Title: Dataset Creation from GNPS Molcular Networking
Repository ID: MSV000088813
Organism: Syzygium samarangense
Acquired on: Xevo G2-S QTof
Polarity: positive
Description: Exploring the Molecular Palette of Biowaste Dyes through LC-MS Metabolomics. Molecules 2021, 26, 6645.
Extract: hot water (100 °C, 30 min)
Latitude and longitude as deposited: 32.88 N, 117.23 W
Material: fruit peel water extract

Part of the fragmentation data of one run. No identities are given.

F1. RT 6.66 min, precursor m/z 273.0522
m/z;intensité (%)
91.053;100
105.070;86
115.056;15
139.041;13
153.057;9
167.089;11
177.057;20
195.078;7
223.073;8
255.103;59

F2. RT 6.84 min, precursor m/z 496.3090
m/z;intensité (%)
104.108;43
184.073;100
478.323;5

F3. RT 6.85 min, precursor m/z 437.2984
m/z;intensité (%)
95.085;29
119.087;26
147.117;27
175.145;54
177.165;34
189.162;71
201.160;75
203.182;100
215.177;44
391.344;45

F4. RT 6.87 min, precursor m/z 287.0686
m/z;intensité (%)
91.055;51
103.052;6
105.070;100
106.073;6
131.048;6
132.053;5
133.066;8
181.051;12
182.057;18
183.069;7

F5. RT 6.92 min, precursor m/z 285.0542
m/z;intensité (%)
103.054;8
131.048;34
181.048;100

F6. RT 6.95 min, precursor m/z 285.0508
m/z;intensité (%)
103.054;7
131.048;36
181.048;100
182.055;6

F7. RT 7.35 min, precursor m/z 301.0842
m/z;intensité (%)
91.053;53
105.070;100
117.070;15
167.071;66
195.118;14
205.088;38
223.116;15
251.106;17
268.111;17
283.134;69

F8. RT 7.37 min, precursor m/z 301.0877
m/z;intensité (%)
91.055;50
105.070;100
117.070;16
167.071;76
195.118;9
205.088;34
223.116;12
251.106;15
268.108;15
283.134;71

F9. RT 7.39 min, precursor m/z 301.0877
m/z;intensité (%)
91.053;44
105.068;100
117.070;16
167.071;78
195.118;11
205.088;33
223.116;13
251.106;15
268.111;15
283.134;78

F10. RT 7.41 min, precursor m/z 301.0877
m/z;intensité (%)
91.053;47
105.070;100
117.070;15
167.071;81
205.088;31
223.110;14
251.106;16
268.111;14
283.134;82
284.140;10

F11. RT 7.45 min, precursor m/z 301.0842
m/z;intensité (%)
91.055;42
105.070;100
117.070;17
167.071;66
195.121;17
205.085;31
251.106;25
268.115;17
283.134;75
284.140;16

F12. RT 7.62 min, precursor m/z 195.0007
m/z;intensité (%)
95.047;7
124.052;38
152.046;100
180.042;23

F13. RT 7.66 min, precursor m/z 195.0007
m/z;intensité (%)
95.051;6
124.052;26
152.046;100
180.042;21

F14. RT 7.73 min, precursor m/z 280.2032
m/z;intensité (%)
69.072;18
79.057;21
81.071;40
83.088;23
95.087;47
109.102;26
201.047;100
202.058;21
245.230;27
263.236;40

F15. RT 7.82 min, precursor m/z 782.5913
m/z;intensité (%)
184.073;100

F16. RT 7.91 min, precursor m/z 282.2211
m/z;intensité (%)
69.068;36
81.069;42
83.084;85
93.069;36
95.085;61
97.101;100
121.100;36
135.117;55
247.243;64
265.254;45

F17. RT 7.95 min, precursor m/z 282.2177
m/z;intensité (%)
81.069;45
83.084;91
95.085;60
97.101;100
111.115;38
121.100;41
135.117;56
149.131;37
247.243;83
265.254;60

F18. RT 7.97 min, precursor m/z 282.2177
m/z;intensité (%)
81.069;39
83.084;81
95.087;57
97.101;100
111.118;35
121.103;37
135.117;55
149.131;39
247.243;88
265.251;59

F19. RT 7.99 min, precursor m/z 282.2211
m/z;intensité (%)
83.086;99
95.083;61
97.101;94
111.118;54
114.092;45
135.117;56
149.131;44
181.054;52
247.240;100
265.254;59

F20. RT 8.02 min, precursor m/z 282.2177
m/z;intensité (%)
69.068;18
83.088;23
97.101;33
109.102;19
111.115;20
121.105;18
135.113;18
149.131;17
181.048;100
247.243;29

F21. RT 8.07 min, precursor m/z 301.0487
m/z;intensité (%)
131.051;8
137.022;18
151.044;20
177.054;23
179.033;100
227.107;99
228.113;10
255.103;93
256.111;9
283.096;22

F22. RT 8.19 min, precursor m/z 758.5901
m/z;intensité (%)
184.073;100

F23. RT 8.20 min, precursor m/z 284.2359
m/z;intensité (%)
69.072;9
88.077;49
102.091;32
105.075;26
116.116;14
131.055;15
179.033;12
181.048;100
182.063;13
200.204;10

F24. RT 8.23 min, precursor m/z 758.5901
m/z;intensité (%)
184.073;100

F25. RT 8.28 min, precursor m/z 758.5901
m/z;intensité (%)
184.073;100

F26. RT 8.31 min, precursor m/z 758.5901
m/z;intensité (%)
184.073;100

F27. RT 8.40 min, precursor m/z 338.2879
m/z;intensité (%)
83.086;100
95.085;80
97.103;94
109.102;47
111.118;54
121.105;58
135.117;80
149.136;48
303.301;88
321.317;100

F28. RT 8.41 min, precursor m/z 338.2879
m/z;intensité (%)
83.086;78
95.087;55
97.101;83
109.102;37
111.118;39
114.092;37
135.117;56
149.134;40
303.305;68
321.317;100

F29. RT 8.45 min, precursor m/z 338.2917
m/z;intensité (%)
81.069;47
83.088;61
95.087;69
97.101;99
111.118;43
114.092;44
135.117;45
149.136;47
303.305;88
321.313;100

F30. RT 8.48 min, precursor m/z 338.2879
m/z;intensité (%)
81.073;56
83.084;66
93.071;48
95.091;53
97.103;71
114.094;57
135.117;72
149.134;67
303.312;60
321.321;100

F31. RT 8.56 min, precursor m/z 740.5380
m/z;intensité (%)
599.507;100
600.510;28

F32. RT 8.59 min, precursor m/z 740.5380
m/z;intensité (%)
599.507;100
600.510;29
740.527;13

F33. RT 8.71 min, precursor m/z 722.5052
m/z;intensité (%)
149.096;9
205.161;32
417.229;14
473.280;100
474.287;29
621.365;47
622.375;23
677.434;88
678.435;29
679.432;9

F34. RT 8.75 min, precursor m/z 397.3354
m/z;intensité (%)
81.067;18
95.087;40
109.099;33
133.103;24
135.117;48
147.119;100
149.131;30
161.135;63
175.148;20
215.183;18

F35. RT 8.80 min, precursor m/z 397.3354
m/z;intensité (%)
95.087;34
109.104;24
135.117;52
147.119;100
149.134;30
161.135;61
175.148;22
189.168;17
243.216;19
257.232;21

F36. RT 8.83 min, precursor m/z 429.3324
m/z;intensité (%)
163.115;6
164.083;5
165.091;100
166.097;5
205.126;5

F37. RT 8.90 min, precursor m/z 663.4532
m/z;intensité (%)
495.265;35
496.272;7
551.331;62
552.335;13
607.388;75
608.397;20
663.458;100
